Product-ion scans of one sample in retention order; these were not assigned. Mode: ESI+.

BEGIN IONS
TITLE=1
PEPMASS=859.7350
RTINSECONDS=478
184.073 17
801.681 100
859.732 29
END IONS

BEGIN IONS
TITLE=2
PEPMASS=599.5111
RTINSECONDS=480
59.063 8
231.096 3
231.107 2
313.274 3
325.280 3
413.258 4
564.494 17
599.509 100
END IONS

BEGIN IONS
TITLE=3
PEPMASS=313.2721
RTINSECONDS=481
57.042 2
57.073 3
71.086 1
81.076 2
85.100 3
91.056 25
95.086 2
121.033 1
121.101 1
137.131 1
149.023 41
205.086 11
239.068 3
257.245 3
313.272 100
END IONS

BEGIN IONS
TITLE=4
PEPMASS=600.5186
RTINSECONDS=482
133.081 5
295.226 8
313.274 53
327.238 2
327.286 61
355.287 6
369.337 13
383.302 4
415.259 7
439.384 16
565.518 100
583.450 8
583.493 3
583.511 8
583.538 16
END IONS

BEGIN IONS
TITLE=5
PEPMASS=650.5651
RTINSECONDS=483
59.061 8
88.115 3
262.251 11
264.267 13
301.134 12
337.270 19
339.281 8
339.295 4
351.279 27
353.297 3
353.313 3
614.577 24
615.535 100
615.578 29
632.594 14
632.625 22
632.641 16
632.674 10
633.366 10
633.549 16
633.584 10
633.648 7
650.563 99
END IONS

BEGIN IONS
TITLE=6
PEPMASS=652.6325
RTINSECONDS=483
59.066 8
88.111 3
95.086 2
109.104 2
245.220 3
263.245 9
337.260 4
353.261 5
355.285 81
355.326 2
379.293 38
407.308 16
435.349 13
491.391 9
519.444 15
547.456 14
547.482 19
575.485 11
575.528 9
576.575 3
617.536 21
617.557 19
634.599 12
652.625 100
END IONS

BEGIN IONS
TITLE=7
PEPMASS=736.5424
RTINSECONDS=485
74.098 4
149.132 1
351.224 4
369.351 14
579.517 3
719.542 2
719.580 2
719.600 3
736.543 100
END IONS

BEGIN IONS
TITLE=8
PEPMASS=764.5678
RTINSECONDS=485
102.128 7
306.269 1
439.200 1
465.364 2
467.363 2
467.387 1
491.372 5
491.396 1
493.358 1
493.391 1
575.473 1
575.509 4
579.536 13
603.534 1
607.395 1
663.437 1
663.462 2
729.604 1
764.570 100
END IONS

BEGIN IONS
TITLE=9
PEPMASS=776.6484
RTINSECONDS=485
184.071 9
503.380 1
551.327 1
579.539 13
663.447 2
715.449 2
716.431 1
716.473 4
776.644 100
END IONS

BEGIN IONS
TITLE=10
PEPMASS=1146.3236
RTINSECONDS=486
221.077 1
223.061 1
281.048 3
295.105 1
341.007 3
355.067 15
371.102 12
429.083 7
429.106 2
445.115 6
445.140 1
483.264 1
503.081 1
503.107 3
503.131 1
519.128 2
577.137 1
667.208 1
836.167 2
1111.274 6
1111.302 2
1112.309 1
1146.313 100
END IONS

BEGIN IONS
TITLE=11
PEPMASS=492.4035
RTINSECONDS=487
102.127 78
411.079 9
411.092 6
475.291 3
492.409 100
END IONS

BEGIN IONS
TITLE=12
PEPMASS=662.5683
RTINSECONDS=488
81.076 2
189.159 2
203.180 5
269.224 8
287.234 21
301.135 1
339.286 2
341.308 38
361.274 4
627.509 10
627.534 46
645.476 5
645.526 10
645.553 39
662.575 100
END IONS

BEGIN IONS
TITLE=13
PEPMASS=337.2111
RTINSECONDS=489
59.063 100
279.091 19
337.212 69
END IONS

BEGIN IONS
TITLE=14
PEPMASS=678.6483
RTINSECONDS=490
59.063 9
133.089 14
265.261 5
379.278 21
383.307 48
545.441 29
580.535 100
661.436 36
661.505 24
661.558 55
END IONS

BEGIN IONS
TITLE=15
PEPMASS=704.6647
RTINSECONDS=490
59.059 1
59.066 5
184.069 18
335.206 2
370.359 7
704.666 100
END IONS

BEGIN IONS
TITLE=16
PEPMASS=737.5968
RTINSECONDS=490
59.062 14
74.094 8
579.512 100
579.544 57
720.606 64
END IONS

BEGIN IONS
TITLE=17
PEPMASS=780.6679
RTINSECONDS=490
118.119 1
118.124 2
164.011 1
184.079 3
250.260 3
264.263 6
264.275 1
597.475 1
597.497 1
600.587 6
721.499 7
745.637 7
745.656 4
778.053 3
780.666 100
END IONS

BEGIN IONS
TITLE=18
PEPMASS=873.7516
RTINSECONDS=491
184.073 13
815.698 100
873.750 20
END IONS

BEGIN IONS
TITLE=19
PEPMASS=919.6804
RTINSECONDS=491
654.615 10
778.588 11
778.621 11
837.680 99
838.692 4
860.617 3
919.685 100
END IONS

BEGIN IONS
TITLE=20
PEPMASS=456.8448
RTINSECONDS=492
264.257 15
418.339 4
427.327 100
427.818 12
456.843 19
END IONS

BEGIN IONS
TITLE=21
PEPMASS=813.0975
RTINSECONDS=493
86.107 8
184.069 100
265.272 37
282.280 15
632.645 29
794.676 6
END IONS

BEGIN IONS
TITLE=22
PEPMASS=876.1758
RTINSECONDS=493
184.074 22
654.615 16
655.620 11
692.596 7
778.607 42
779.595 15
815.585 5
816.552 9
816.588 44
816.619 34
816.684 26
817.576 22
817.634 6
817.691 100
818.609 4
818.719 19
837.685 68
838.654 21
838.681 33
838.724 19
845.651 13
846.138 4
846.170 54
846.193 4
850.661 9
851.643 5
874.629 4
876.177 93
END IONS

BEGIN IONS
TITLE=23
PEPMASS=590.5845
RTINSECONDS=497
133.084 2
224.232 6
236.237 17
247.203 1
250.251 8
252.268 1
254.251 9
291.222 3
447.270 5
572.550 1
572.573 5
572.610 2
573.381 5
573.401 15
590.591 100
END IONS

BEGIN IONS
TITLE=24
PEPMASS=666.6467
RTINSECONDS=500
59.064 4
369.336 5
370.345 9
385.158 3
386.149 1
496.268 13
497.275 7
498.274 1
553.319 5
554.336 5
554.361 3
590.578 7
608.407 2
610.381 6
610.406 20
631.555 31
631.577 16
648.539 3
648.606 3
648.623 20
648.651 2
649.582 10
666.645 100
END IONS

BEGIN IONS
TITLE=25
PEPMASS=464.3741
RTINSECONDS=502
74.097 100
429.074 9
431.080 46
434.333 18
447.106 37
447.366 19
END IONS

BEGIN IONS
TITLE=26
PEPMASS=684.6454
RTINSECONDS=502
88.114 1
250.245 1
280.259 2
334.302 1
341.008 1
355.073 3
400.980 1
429.094 1
429.116 1
630.611 5
648.631 18
666.613 5
666.644 15
667.463 2
667.507 2
667.576 2
684.646 100
END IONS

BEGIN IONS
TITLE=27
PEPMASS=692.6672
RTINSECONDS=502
59.063 6
301.141 14
302.146 12
307.205 1
413.266 36
414.269 49
616.602 3
657.653 1
675.633 2
692.666 100
END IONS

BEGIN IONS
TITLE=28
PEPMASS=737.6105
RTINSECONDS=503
59.066 7
74.099 7
88.113 7
179.993 2
369.365 2
432.284 5
579.535 27
619.530 2
702.567 12
702.605 5
720.560 2
737.616 100
END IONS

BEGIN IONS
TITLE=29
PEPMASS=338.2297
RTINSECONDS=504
59.062 100
60.068 40
60.086 29
163.156 14
303.306 7
END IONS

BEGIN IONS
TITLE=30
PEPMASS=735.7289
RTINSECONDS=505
59.065 2
88.113 12
147.123 1
184.077 1
264.272 2
282.279 1
338.284 1
419.315 2
433.340 1
610.276 1
612.597 2
630.586 1
630.611 10
630.651 3
648.626 5
733.393 2
735.732 100
END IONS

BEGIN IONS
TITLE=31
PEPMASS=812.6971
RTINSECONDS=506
184.074 4
264.269 20
614.624 11
632.634 36
650.635 3
794.681 100
812.688 72
END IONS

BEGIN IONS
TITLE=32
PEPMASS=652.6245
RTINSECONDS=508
238.240 4
250.255 3
264.269 22
339.300 6
603.579 6
616.590 5
616.631 3
617.542 35
617.622 5
632.607 3
634.579 6
634.609 100
635.578 6
635.651 5
652.622 7
END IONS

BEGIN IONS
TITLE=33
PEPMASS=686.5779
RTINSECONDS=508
71.088 1
113.138 1
149.023 13
167.029 2
205.086 4
261.147 2
279.159 10
341.017 1
341.998 1
343.020 1
385.331 11
391.282 24
403.330 1
408.304 1
431.089 1
523.467 1
628.606 1
651.549 1
651.593 9
668.644 3
669.600 6
669.643 1
684.321 1
686.570 100
END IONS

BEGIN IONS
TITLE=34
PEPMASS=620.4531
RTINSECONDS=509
151.077 11
177.093 5
191.110 3
204.083 4
205.118 4
268.963 2
269.266 1
415.357 56
416.362 2
417.077 3
620.451 100
END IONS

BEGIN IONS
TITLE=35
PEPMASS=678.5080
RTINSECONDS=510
247.200 3
337.269 2
381.333 6
415.359 45
580.540 5
580.562 24
620.453 100
643.558 21
643.573 6
660.618 11
661.442 28
END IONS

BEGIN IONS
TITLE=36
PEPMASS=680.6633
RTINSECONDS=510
383.317 7
407.315 6
439.198 5
495.266 20
551.325 23
575.501 7
607.391 32
663.454 100
680.658 28
END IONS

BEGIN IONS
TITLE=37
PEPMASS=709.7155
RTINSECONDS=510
88.114 16
264.269 1
384.153 2
496.262 1
552.325 5
604.588 6
604.621 1
607.405 1
608.391 3
608.401 2
622.605 8
632.633 1
664.460 15
676.475 1
692.677 2
709.711 100
END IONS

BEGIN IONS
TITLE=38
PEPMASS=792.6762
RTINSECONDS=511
87.056 1
88.115 2
109.106 1
121.098 1
129.097 1
184.071 1
310.307 2
493.388 23
495.396 4
519.400 14
577.511 2
603.530 10
603.565 3
607.568 5
641.547 1
775.645 4
792.670 100
END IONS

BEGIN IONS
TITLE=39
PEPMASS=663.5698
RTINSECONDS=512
277.214 3
295.227 9
327.077 5
369.351 31
383.143 10
439.201 29
477.441 3
495.262 97
551.325 86
607.388 100
645.615 3
645.648 3
663.571 36
END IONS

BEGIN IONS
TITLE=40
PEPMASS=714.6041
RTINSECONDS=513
135.113 2
247.235 1
295.218 8
343.267 2
369.349 44
679.576 5
697.474 2
714.604 100
END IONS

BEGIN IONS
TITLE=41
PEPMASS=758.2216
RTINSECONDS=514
147.066 1
184.070 1
207.032 1
221.083 3
267.002 1
281.048 12
295.104 1
326.959 1
341.017 6
355.070 4
369.117 1
415.035 4
429.089 7
503.107 10
741.189 1
758.219 100
END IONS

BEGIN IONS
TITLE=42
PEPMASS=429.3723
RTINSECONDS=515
69.072 1
88.111 1
102.127 1
135.079 1
137.095 2
149.098 3
163.122 2
165.089 17
187.114 2
191.103 1
205.116 1
205.124 2
401.345 2
429.375 100
END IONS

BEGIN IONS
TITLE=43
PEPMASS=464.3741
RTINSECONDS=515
74.098 100
447.343 34
END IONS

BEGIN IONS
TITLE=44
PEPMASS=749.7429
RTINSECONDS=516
59.062 3
86.072 5
88.115 8
102.127 11
432.344 14
630.630 21
632.632 21
644.634 4
644.656 11
648.629 4
650.647 19
662.651 13
663.464 7
667.605 9
749.746 100
END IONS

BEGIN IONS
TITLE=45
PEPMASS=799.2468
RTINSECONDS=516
59.063 12
392.296 7
799.240 100
END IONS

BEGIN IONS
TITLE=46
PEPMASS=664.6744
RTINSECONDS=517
59.066 3
264.275 2
278.280 4
279.278 2
327.072 3
370.359 4
383.140 8
384.150 6
439.189 4
439.207 5
440.211 14
495.259 22
496.263 60
551.324 21
552.328 75
607.376 4
607.398 11
608.392 100
629.529 8
645.639 2
646.637 27
647.523 4
647.557 5
647.660 6
662.345 3
664.666 34
END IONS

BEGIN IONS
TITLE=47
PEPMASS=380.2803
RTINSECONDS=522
60.081 3
102.128 100
279.162 2
380.275 11
END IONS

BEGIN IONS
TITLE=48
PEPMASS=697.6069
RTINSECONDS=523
59.063 6
147.116 1
161.133 4
175.157 1
203.172 1
204.188 1
215.178 2
293.210 9
294.212 5
295.223 2
311.220 7
312.225 7
369.351 32
370.354 42
370.380 3
580.521 2
582.516 1
582.558 6
620.616 1
680.438 3
680.577 16
697.603 100
END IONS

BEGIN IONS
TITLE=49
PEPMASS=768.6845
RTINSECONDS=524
88.113 10
184.074 1
308.309 2
310.312 2
361.272 2
473.349 1
495.385 1
495.405 2
579.536 2
627.511 1
627.541 1
733.683 1
751.531 1
768.685 100
END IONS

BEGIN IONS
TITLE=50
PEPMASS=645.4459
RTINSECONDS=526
59.061 1
262.251 2
263.260 1
265.288 2
290.295 1
369.352 8
383.285 1
401.222 1
439.260 1
459.278 1
533.326 1
610.570 1
615.669 1
627.540 1
645.438 100
END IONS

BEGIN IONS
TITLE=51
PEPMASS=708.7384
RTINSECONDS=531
59.063 14
155.143 4
183.173 2
263.238 5
264.272 2
409.331 21
411.346 100
435.345 5
437.364 14
463.378 28
465.390 9
491.407 98
493.421 3
519.439 78
521.461 10
547.473 27
551.326 5
575.498 9
607.384 3
607.404 3
632.635 6
663.455 13
691.589 7
706.383 2
END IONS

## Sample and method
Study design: Lipidomics of HuH-7_Lok liver cells with stable overexpression of NAFLD-associated genes (TM6SF2 wild type and E167K variant) or antisense knockdown, grown in delipidated serum medium and loaded with oleic acid. The design compares variant and wild-type overexpression with vector controls, and knockdown with scrambled controls.
Run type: pooled QC
Method: positive mode QTOF
Title: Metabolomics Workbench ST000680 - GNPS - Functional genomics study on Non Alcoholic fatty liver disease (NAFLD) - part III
